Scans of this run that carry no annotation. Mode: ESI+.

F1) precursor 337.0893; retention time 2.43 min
#M/Z,Abund
112.992,41
163.074,39
167.999,38
175.102,79
179.108,36
193.021,41
210.071,45
212.948,36
241.036,39
252.973,100
259.083,48
271.958,57
306.170,46
313.219,55
319.102,61
333.023,55
335.172,38
335.269,39

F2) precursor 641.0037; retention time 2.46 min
#M/Z,Abund
93.045,55
182.978,66
266.992,44
267.952,50
337.998,45
381.041,40
382.982,42
410.052,48
421.405,45
439.294,44
444.021,55
469.176,55
533.637,52
547.116,55
572.924,73
602.023,100
612.254,45
613.190,47

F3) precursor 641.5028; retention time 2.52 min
#M/Z,Abund
203.024,46
213.042,30
312.158,32
352.024,32
381.436,30
412.910,38
435.315,33
485.029,30
502.874,32
513.163,39
540.008,42
544.088,31
563.019,45
597.966,33
601.882,34
602.012,100
603.026,53
622.047,68

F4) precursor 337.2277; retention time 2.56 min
#M/Z,Abund
74.933,100
89.064,77
170.014,66
178.969,53
189.039,87
231.922,79
234.947,57
235.090,62
241.084,66
250.831,68
254.041,66
261.069,60
263.074,87
279.053,60
282.045,77
285.114,57
319.283,94
330.201,70

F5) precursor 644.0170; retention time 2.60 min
#M/Z,Abund
140.065,3
316.916,3
318.976,2
439.471,4
489.707,3
529.195,3
554.974,3
568.436,3
573.603,3
582.030,3
585.358,2
602.016,4
620.566,3
622.021,5
627.633,3
641.003,14
641.511,6
644.012,100

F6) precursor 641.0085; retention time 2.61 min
#M/Z,Abund
205.082,40
245.120,29
296.944,29
302.140,36
302.891,35
307.022,31
317.764,45
342.085,29
404.419,39
441.023,49
454.002,33
466.411,37
517.999,42
519.905,35
568.012,35
602.031,76
624.732,35
641.008,100

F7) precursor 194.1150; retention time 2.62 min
#M/Z,Abund
87.045,20
123.026,8
133.089,5
135.043,11
150.039,7
164.976,8
172.063,7
183.028,11
184.004,8
191.021,7
191.044,9
194.115,100

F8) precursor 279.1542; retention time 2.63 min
#M/Z,Abund
91.061,10
95.088,8
123.082,6
139.068,6
140.105,6
147.111,9
149.022,100
150.022,18
155.969,8
156.018,7
191.024,9
192.080,14
205.083,17
211.029,10
222.101,15
249.936,8
261.241,7
279.156,7

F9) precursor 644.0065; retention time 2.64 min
#M/Z,Abund
258.009,5
328.004,5
349.221,7
354.931,5
408.477,5
418.903,6
473.160,5
484.425,8
510.838,6
512.627,6
554.174,5
582.026,8
602.030,11
617.255,5
641.004,20
641.192,5
641.510,6
644.011,100

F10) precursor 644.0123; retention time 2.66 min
#M/Z,Abund
130.973,6
149.005,4
253.928,4
271.017,4
311.933,4
369.889,4
425.017,4
466.049,4
546.018,4
567.293,5
583.753,4
593.972,4
602.025,10
606.183,5
620.977,4
622.063,4
641.005,12
644.008,100

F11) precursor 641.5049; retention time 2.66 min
#M/Z,Abund
132.983,37
227.141,50
247.912,36
299.101,35
312.260,33
324.008,36
331.209,35
415.980,44
434.107,50
468.958,51
470.046,35
479.667,40
483.448,35
518.191,35
602.020,93
602.558,40
603.015,36
641.505,100

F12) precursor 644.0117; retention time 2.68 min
#M/Z,Abund
280.144,1
479.500,1
484.465,1
491.444,1
551.824,1
555.528,1
560.263,1
567.735,1
569.189,1
579.070,1
602.020,3
603.017,1
620.463,1
622.032,2
641.008,13
641.509,3
642.002,1
644.012,100

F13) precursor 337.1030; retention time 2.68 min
#M/Z,Abund
149.023,7
172.987,7
178.017,9
197.134,7
215.972,9
220.008,10
231.005,8
246.970,8
253.274,10
285.132,12
286.194,9
308.967,11
313.093,8
315.891,9
319.283,7
335.206,7
335.238,8
337.102,100

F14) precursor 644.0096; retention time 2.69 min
#M/Z,Abund
239.743,6
262.940,6
292.017,6
293.961,6
309.943,6
384.961,7
487.116,6
542.254,6
576.061,6
579.969,6
582.033,8
601.544,7
602.026,6
608.621,6
640.001,8
641.001,11
641.497,8
644.014,100

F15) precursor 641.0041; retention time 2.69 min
#M/Z,Abund
215.914,49
229.917,56
277.001,34
288.928,55
311.248,29
321.720,44
347.187,30
405.250,29
465.479,37
496.422,30
504.948,41
515.166,40
518.014,29
528.988,35
532.154,33
602.021,100
602.066,31
605.807,32

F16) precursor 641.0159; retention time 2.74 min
#M/Z,Abund
185.010,39
185.092,39
221.064,43
226.103,43
229.948,42
246.064,47
250.990,38
331.875,32
333.031,43
365.120,42
377.959,38
391.291,35
447.425,32
462.450,35
519.007,34
536.377,40
602.037,100
604.015,42

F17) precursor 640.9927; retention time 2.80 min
#M/Z,Abund
132.990,23
152.992,32
163.039,20
205.035,21
322.325,28
331.118,19
379.972,22
382.323,25
396.414,28
410.902,23
421.015,22
426.224,20
471.156,24
536.359,24
549.521,20
564.890,20
602.014,100
622.807,30

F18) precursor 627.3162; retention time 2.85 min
#M/Z,Abund
212.921,9
245.929,13
246.911,9
274.928,9
275.983,12
284.092,12
321.125,8
336.928,9
456.944,9
536.093,8
541.010,12
569.311,16
575.934,11
589.183,9
623.053,15
623.938,10
624.033,100
625.042,13

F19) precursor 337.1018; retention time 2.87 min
#M/Z,Abund
82.946,6
99.008,7
127.039,7
151.096,9
152.022,8
186.990,8
210.115,7
235.878,7
237.110,7
265.127,7
266.993,8
277.915,9
297.005,10
306.886,8
324.918,10
331.212,7
332.834,10
337.104,100

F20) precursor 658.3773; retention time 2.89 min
#M/Z,Abund
218.921,29
242.969,31
251.962,35
264.930,43
339.025,35
355.266,27
356.127,54
384.937,30
399.204,31
405.968,32
507.425,29
511.096,29
540.893,30
591.148,26
623.037,51
640.997,42
641.492,26
658.371,100

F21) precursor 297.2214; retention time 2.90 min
#M/Z,Abund
103.076,54
123.078,51
141.104,100
163.002,70
163.069,57
171.095,73
181.110,49
182.080,76
183.140,59
221.113,81
230.957,86
236.117,51
239.235,51
267.046,68
277.193,62
281.921,78
293.163,57
295.149,51

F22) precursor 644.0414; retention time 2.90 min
#M/Z,Abund
86.100,36
160.924,34
196.225,36
265.033,67
335.183,33
337.206,63
459.947,36
470.210,45
488.794,35
509.535,42
602.027,78
639.988,43
640.998,100
641.064,34
642.011,48
642.180,53
642.286,48
642.485,34

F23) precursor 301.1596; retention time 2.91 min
#M/Z,Abund
99.121,9
139.132,9
142.078,10
169.082,8
185.083,12
201.072,9
220.020,9
225.127,11
231.207,9
266.991,13
268.944,9
273.097,9
283.162,10
285.105,8
288.950,8
291.199,10
299.193,19
301.155,100

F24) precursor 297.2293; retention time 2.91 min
#M/Z,Abund
108.022,57
110.980,49
136.073,62
142.073,47
156.079,49
199.139,58
203.056,53
208.977,57
217.006,60
219.020,53
229.053,47
250.947,100
257.248,45
270.980,57
274.913,49
275.917,43
276.126,72
292.031,43

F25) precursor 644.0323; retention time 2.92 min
#M/Z,Abund
187.141,14
219.022,15
413.985,18
457.975,17
462.483,17
474.055,16
478.967,16
501.035,18
551.475,18
555.262,15
555.608,19
582.016,15
601.043,16
602.029,52
617.323,17
622.035,20
631.704,27
641.005,100

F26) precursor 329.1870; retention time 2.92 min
#M/Z,Abund
145.018,8
149.047,8
197.108,6
204.996,6
215.054,6
219.029,6
228.961,6
245.028,10
250.999,9
252.002,6
278.792,9
284.100,6
287.203,6
293.168,7
294.935,9
295.014,9
303.178,11
329.189,100

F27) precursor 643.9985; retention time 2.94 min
#M/Z,Abund
131.092,37
177.001,35
184.118,35
278.994,34
334.970,33
360.258,44
363.657,32
449.346,40
456.007,33
492.123,32
558.348,32
602.029,100
609.308,60
614.552,36
641.005,88
641.289,37
641.505,98
642.409,32

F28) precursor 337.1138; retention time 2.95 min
#M/Z,Abund
84.963,59
87.048,56
95.053,54
95.070,74
133.002,100
140.990,51
201.004,54
211.054,49
222.941,54
229.007,67
231.106,56
237.006,56
244.025,46
268.165,72
297.178,59
301.111,56
311.041,54
331.205,49

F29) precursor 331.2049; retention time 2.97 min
#M/Z,Abund
97.064,9
134.009,11
149.058,35
152.999,9
169.173,8
192.181,7
203.129,10
205.189,10
220.937,13
227.062,9
254.981,8
258.037,8
269.161,8
303.190,10
328.845,13
329.091,11
329.192,55
331.207,100

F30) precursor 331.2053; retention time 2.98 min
#M/Z,Abund
149.059,15
151.099,5
163.037,7
187.111,5
203.043,7
206.957,6
207.068,5
214.007,6
235.008,6
238.895,4
260.060,7
266.918,7
283.297,5
289.112,6
290.713,7
301.204,5
329.194,39
331.207,100

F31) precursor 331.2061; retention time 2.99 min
#M/Z,Abund
105.032,5
111.078,3
149.058,19
185.136,5
191.184,4
210.981,4
215.063,4
219.945,4
241.053,4
258.046,5
280.931,3
281.045,5
283.089,3
325.046,4
329.105,4
329.195,20
329.262,4
331.206,100

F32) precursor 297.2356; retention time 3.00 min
#M/Z,Abund
123.116,7
131.070,9
143.088,7
147.113,6
205.019,10
209.057,9
231.104,9
247.088,9
250.913,8
250.942,8
251.074,7
254.906,9
254.946,6
259.076,7
259.111,8
272.926,7
293.957,9
297.239,100

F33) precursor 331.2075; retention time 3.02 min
#M/Z,Abund
129.051,3
135.102,3
149.058,9
172.071,3
173.106,3
179.019,3
224.087,3
238.926,3
263.055,4
287.104,3
287.195,4
307.204,3
307.309,4
308.046,3
329.134,5
329.168,8
329.192,10
331.208,100

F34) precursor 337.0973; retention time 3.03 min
#M/Z,Abund
84.046,56
145.076,98
176.934,51
189.003,58
201.083,58
211.974,47
224.933,47
234.061,100
235.009,49
248.915,88
254.096,65
257.083,58
267.056,60
283.212,81
305.042,51
319.143,74
331.222,51
335.284,51

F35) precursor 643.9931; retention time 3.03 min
#M/Z,Abund
123.079,26
204.968,21
271.087,26
337.112,31
360.956,25
364.967,22
379.134,22
427.691,24
465.931,25
471.491,22
482.311,23
494.070,21
533.501,26
602.027,53
603.919,22
641.000,100
641.521,25
641.997,31

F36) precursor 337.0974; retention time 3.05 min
#M/Z,Abund
143.033,6
165.066,4
191.066,4
205.032,4
212.041,4
223.053,7
257.803,6
261.043,4
271.014,6
278.134,4
288.929,5
289.070,5
289.198,5
305.990,5
322.126,7
335.166,5
335.190,4
337.102,100

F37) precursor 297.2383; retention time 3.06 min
#M/Z,Abund
109.099,11
119.084,8
163.041,8
164.096,10
191.021,6
192.977,6
208.082,8
214.910,7
221.031,7
221.105,7
222.945,6
239.126,7
243.217,6
245.887,6
247.084,13
270.161,8
274.902,7
297.238,100

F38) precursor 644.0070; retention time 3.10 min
#M/Z,Abund
125.097,8
168.039,8
195.080,8
293.088,9
297.024,11
338.112,8
362.179,9
408.156,10
456.004,8
500.016,10
508.041,8
533.472,9
547.035,8
602.023,17
622.037,12
638.333,9
640.985,24
644.011,100

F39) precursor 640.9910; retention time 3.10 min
#M/Z,Abund
163.082,43
217.756,52
239.033,42
243.062,44
246.921,47
255.948,56
264.991,45
276.960,51
391.194,44
392.835,47
468.136,42
472.920,47
492.463,57
561.887,47
564.963,64
602.018,100
613.466,51
622.031,60

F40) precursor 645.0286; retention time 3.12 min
#M/Z,Abund
201.111,45
250.907,43
278.988,49
282.128,34
302.904,39
366.147,40
387.059,38
391.142,34
438.957,34
464.888,41
502.883,38
513.607,34
536.476,35
541.877,39
582.616,41
602.258,38
622.030,100
641.494,34

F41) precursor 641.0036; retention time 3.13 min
#M/Z,Abund
120.081,14
168.985,13
184.086,13
207.104,14
305.158,18
343.100,18
349.029,17
358.024,18
440.852,13
455.980,15
478.942,15
487.742,16
590.756,16
602.045,21
619.960,16
623.045,19
628.155,24
641.011,100

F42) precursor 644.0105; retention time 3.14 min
#M/Z,Abund
185.033,11
199.021,8
289.132,13
306.903,11
321.027,9
330.948,8
410.909,8
498.820,9
550.223,8
559.504,7
561.996,11
574.328,8
602.006,23
608.889,9
622.044,10
641.004,36
641.487,7
644.006,100

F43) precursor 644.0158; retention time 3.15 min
#M/Z,Abund
177.101,5
190.947,5
255.007,6
263.032,6
354.996,5
433.263,5
464.113,5
500.223,5
512.623,6
541.892,7
570.003,7
585.939,6
602.023,14
603.484,5
640.936,5
641.007,13
641.498,11
644.014,100

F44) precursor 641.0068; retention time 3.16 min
#M/Z,Abund
148.005,25
167.018,22
189.044,22
246.923,19
351.011,20
359.961,19
417.982,21
437.375,21
444.415,18
457.986,19
485.185,18
521.528,19
574.027,19
574.956,21
583.848,19
609.634,21
615.305,21
641.002,100

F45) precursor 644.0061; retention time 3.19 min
#M/Z,Abund
144.002,5
165.127,6
286.932,12
289.996,5
311.144,5
332.054,4
406.094,5
466.401,5
469.155,5
482.263,6
506.031,5
519.322,5
531.580,6
562.003,5
602.024,12
641.038,7
641.509,8
644.013,100

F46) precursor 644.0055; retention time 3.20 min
#M/Z,Abund
133.065,3
186.994,3
264.967,3
334.957,4
360.813,3
403.061,3
413.441,4
456.087,4
457.984,4
580.005,5
596.060,4
602.018,18
618.746,5
637.969,5
641.044,3
641.320,4
641.506,7
644.013,100

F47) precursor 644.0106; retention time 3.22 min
#M/Z,Abund
250.060,3
311.944,3
349.961,2
373.741,3
411.898,2
425.242,3
447.867,3
512.973,4
518.003,3
546.905,3
548.900,3
562.008,3
602.028,4
612.461,3
641.003,14
641.242,3
641.491,4
644.010,100

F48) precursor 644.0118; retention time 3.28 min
#M/Z,Abund
207.003,8
240.877,7
289.975,6
307.966,6
324.974,6
336.015,12
337.178,8
365.010,9
380.165,6
449.107,8
450.542,6
504.136,13
525.091,7
537.658,6
545.124,6
562.479,8
573.222,7
644.009,100

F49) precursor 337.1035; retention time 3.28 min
#M/Z,Abund
167.088,7
171.140,11
199.143,6
203.140,8
229.073,7
236.961,7
242.988,9
257.938,10
258.229,8
261.172,10
269.216,8
273.102,6
274.950,7
293.127,6
326.921,6
335.176,8
335.212,6
337.102,100

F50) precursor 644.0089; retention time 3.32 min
#M/Z,Abund
337.109,6
351.978,4
355.961,5
437.082,6
485.149,5
490.170,5
520.047,4
529.986,5
542.929,4
562.316,5
581.289,5
581.844,9
589.091,5
596.918,4
597.201,4
640.772,5
641.002,26
644.011,100

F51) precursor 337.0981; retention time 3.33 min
#M/Z,Abund
83.026,3
85.102,2
99.118,3
151.100,3
151.143,3
173.039,3
207.150,2
213.034,3
219.017,5
233.063,3
272.104,3
283.114,3
289.053,2
323.022,3
335.152,4
335.188,3
335.268,4
337.102,100

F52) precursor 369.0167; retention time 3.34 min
#M/Z,Abund
129.054,44
184.001,46
196.866,40
247.931,72
265.936,35
270.944,36
290.940,36
307.993,100
327.000,45
328.671,36
339.981,40
347.200,35
349.998,37
350.946,37
355.954,64
355.995,35
357.733,38
358.019,56

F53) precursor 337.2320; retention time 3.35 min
#M/Z,Abund
182.052,21
194.953,28
201.162,25
232.954,22
239.006,23
247.018,23
255.092,24
264.211,29
274.106,27
276.087,31
286.239,26
295.084,28
297.032,22
303.242,28
331.210,39
332.220,31
335.225,22
337.235,100

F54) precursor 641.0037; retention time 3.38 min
#M/Z,Abund
162.110,34
232.988,28
243.969,34
260.965,30
269.930,32
328.935,35
348.099,31
409.122,28
418.086,41
418.845,36
491.213,34
520.006,39
523.208,34
542.020,32
602.018,40
607.992,32
638.315,29
641.008,100

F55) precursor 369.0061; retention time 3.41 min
#M/Z,Abund
83.085,41
158.085,41
221.171,43
224.900,61
273.064,41
276.692,41
286.938,39
306.997,41
338.394,42
338.692,42
339.098,50
342.125,45
347.231,43
348.002,64
348.360,41
358.011,100
367.112,38
367.211,41

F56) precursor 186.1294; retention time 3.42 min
#M/Z,Abund
83.088,11
87.047,8
93.040,19
97.059,8
107.051,8
127.089,7
135.073,8
138.025,8
145.106,14
163.083,7
163.114,100
168.957,8
174.031,8
181.124,100
181.952,11
182.125,15
183.053,7
186.128,32

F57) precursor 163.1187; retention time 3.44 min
#M/Z,Abund
80.950,26
93.037,27
95.049,33
127.033,24
130.018,23
134.983,23
137.055,73
140.983,27
149.067,39
150.973,27
151.071,40
163.116,100

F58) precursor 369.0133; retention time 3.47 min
#M/Z,Abund
95.086,42
99.047,43
229.977,51
247.931,74
253.299,44
262.069,45
288.724,58
292.990,38
315.167,35
347.004,39
348.005,100
348.998,82
349.185,38
354.755,36
357.703,68
359.016,36
359.962,45
367.191,43

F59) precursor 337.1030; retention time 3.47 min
#M/Z,Abund
180.146,6
194.910,6
208.944,6
213.028,6
240.032,5
247.083,5
262.942,6
273.081,11
293.133,5
298.010,5
301.943,7
313.354,5
313.980,7
318.112,5
319.281,6
323.117,5
331.203,6
337.103,100

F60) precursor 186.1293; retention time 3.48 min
#M/Z,Abund
75.029,5
79.021,13
84.961,7
93.038,15
95.019,5
107.052,5
111.081,8
113.965,5
133.998,6
145.104,26
163.114,89
164.117,16
181.010,5
181.094,5
181.123,100
181.947,5
182.124,8
186.127,38

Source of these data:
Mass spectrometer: impact
Sample: method: C18 reverse phase, ESI positive, Maxis Impact HD; run type: blank
Study: Malawi Legume Study
